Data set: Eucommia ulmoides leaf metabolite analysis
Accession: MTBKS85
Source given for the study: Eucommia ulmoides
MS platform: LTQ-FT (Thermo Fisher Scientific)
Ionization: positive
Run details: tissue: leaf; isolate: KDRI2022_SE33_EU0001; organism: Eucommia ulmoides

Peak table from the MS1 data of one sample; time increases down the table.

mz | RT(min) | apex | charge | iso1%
521.260 | 22.01 | 2.0e4 | - | -
539.271 | 22.01 | 1.8e4 | - | -
311.995 | 22.01 | 1.3e4 | - | -
556.297 | 22.04 | 7.8e4 | 1 | 34
778.278 | 22.06 | 4.2e4 | 1 | 38
759.200 | 22.06 | 4.1e4 | 1 | 51
577.177 | 22.06 | 3.2e4 | 1 | 34
725.230 | 22.06 | 2.3e4 | - | -
1002.398 | 22.06 | 1.6e4 | 1 | 56
429.210 | 22.09 | 5.7e4 | 1 | 21
424.254 | 22.09 | 4.6e4 | - | -
783.233 | 22.09 | 2.2e4 | 1 | 38
307.082 | 22.09 | 1.6e4 | - | -
271.188 | 22.12 | 1.7e4 | - | -
1173.306 | 22.15 | 1.6e4 | - | -
1177.264 | 22.18 | 1.5e4 | 1 | 74
905.192 | 22.22 | 1.7e4 | - | -
235.181 | 22.29 | 7.5e4 | - | -
883.191 | 22.29 | 3.0e4 | 1 | 43
1171.274 | 22.35 | 6.1e4 | 1 | 57
350.112 | 22.35 | 3.9e4 | 2 | 61
729.152 | 22.35 | 2.4e4 | - | -
330.628 | 22.38 | 5.7e4 | 2 | 23
1123.680 | 22.38 | 5.2e4 | 1 | 85
308.001 | 22.38 | 4.8e4 | - | -
723.248 | 22.38 | 4.6e4 | 1 | 32
380.032 | 22.38 | 4.2e4 | - | -
1230.368 | 22.38 | 4.0e4 | 1 | 54
309.998 | 22.38 | 3.6e4 | - | -
883.158 | 22.38 | 3.1e4 | 1 | 47
521.202 | 22.38 | 3.0e4 | - | -
379.039 | 22.38 | 2.6e4 | - | -
595.145 | 22.38 | 2.5e4 | 1 | 38
707.217 | 22.38 | 2.1e4 | - | -
350.104 | 22.38 | 1.6e4 | - | -
718.257 | 22.38 | 1.6e4 | - | -
810.902 | 22.38 | 1.6e4 | - | -
415.091 | 22.38 | 1.4e4 | - | -
611.288 | 22.38 | 1.3e4 | - | -
680.245 | 22.42 | 7.8e4 | 2 | 69
678.298 | 22.42 | 6.5e4 | 1 | 30
350.113 | 22.42 | 5.7e4 | 2 | 42
481.207 | 22.42 | 4.5e4 | - | -
623.195 | 22.42 | 4.0e4 | 1 | 40
330.639 | 22.42 | 3.9e4 | - | -
1010.377 | 22.42 | 3.6e4 | - | -
845.311 | 22.42 | 3.3e4 | 2 | 114
220.427 | 22.42 | 2.6e4 | - | -
341.625 | 22.42 | 2.5e4 | - | -
313.126 | 22.42 | 2.5e4 | - | -
341.618 | 22.42 | 2.5e4 | 2 | 50
745.224 | 22.42 | 2.4e4 | - | -
411.126 | 22.42 | 2.0e4 | - | -
331.129 | 22.42 | 1.8e4 | - | -
220.420 | 22.42 | 1.8e4 | - | -
680.213 | 22.42 | 1.6e4 | 2 | 57
618.240 | 22.42 | 1.5e4 | - | -
331.135 | 22.42 | 1.4e4 | - | -
330.643 | 22.42 | 1.4e4 | - | -
331.139 | 22.45 | 7.3e4 | 1 | 17
406.171 | 22.45 | 3.3e4 | - | -
741.259 | 22.45 | 3.1e4 | 1 | 38
380.034 | 22.45 | 2.9e4 | - | -
313.122 | 22.45 | 2.6e4 | - | -
341.627 | 22.45 | 2.3e4 | - | -
678.267 | 22.45 | 1.8e4 | - | -
587.285 | 22.45 | 1.6e4 | - | -
736.304 | 22.45 | 1.5e4 | - | -
587.271 | 22.45 | 1.5e4 | - | -
377.178 | 22.48 | 2.1e4 | - | -
769.254 | 22.48 | 1.3e4 | - | -
675.225 | 22.51 | 2.4e4 | - | -
411.127 | 22.51 | 2.2e4 | - | -
561.195 | 22.55 | 1.9e4 | - | -
556.239 | 22.55 | 1.9e4 | - | -
845.222 | 22.58 | 4.7e4 | 1 | 35
308.001 | 22.58 | 4.1e4 | - | -
695.217 | 22.58 | 3.2e4 | 1 | 36
690.261 | 22.58 | 2.9e4 | - | -
467.119 | 22.58 | 1.9e4 | - | -
859.215 | 22.61 | 4.3e4 | 1 | 45
271.188 | 22.61 | 1.8e4 | - | -
411.197 | 22.65 | 2.9e4 | - | -
864.174 | 22.65 | 1.4e4 | - | -
867.165 | 22.68 | 4.6e4 | 1 | 38
422.587 | 22.68 | 3.3e4 | 2 | 42
867.132 | 22.68 | 3.3e4 | 1 | 37
713.157 | 22.68 | 3.0e4 | 1 | 34
613.125 | 22.68 | 2.8e4 | 2 | 44
361.132 | 22.68 | 2.7e4 | - | -
422.595 | 22.68 | 2.3e4 | 2 | 48
1187.294 | 22.68 | 1.8e4 | 1 | 81
422.600 | 22.68 | 1.6e4 | 2 | 68
406.244 | 22.76 | 6.1e4 | 1 | 28
1209.276 | 22.76 | 3.3e4 | 1 | 64
753.295 | 22.76 | 2.4e4 | - | -
748.340 | 22.76 | 2.4e4 | - | -
411.188 | 22.76 | 1.8e4 | - | -
353.196 | 22.76 | 1.8e4 | - | -
702.225 | 22.79 | 6.8e4 | 1 | 26
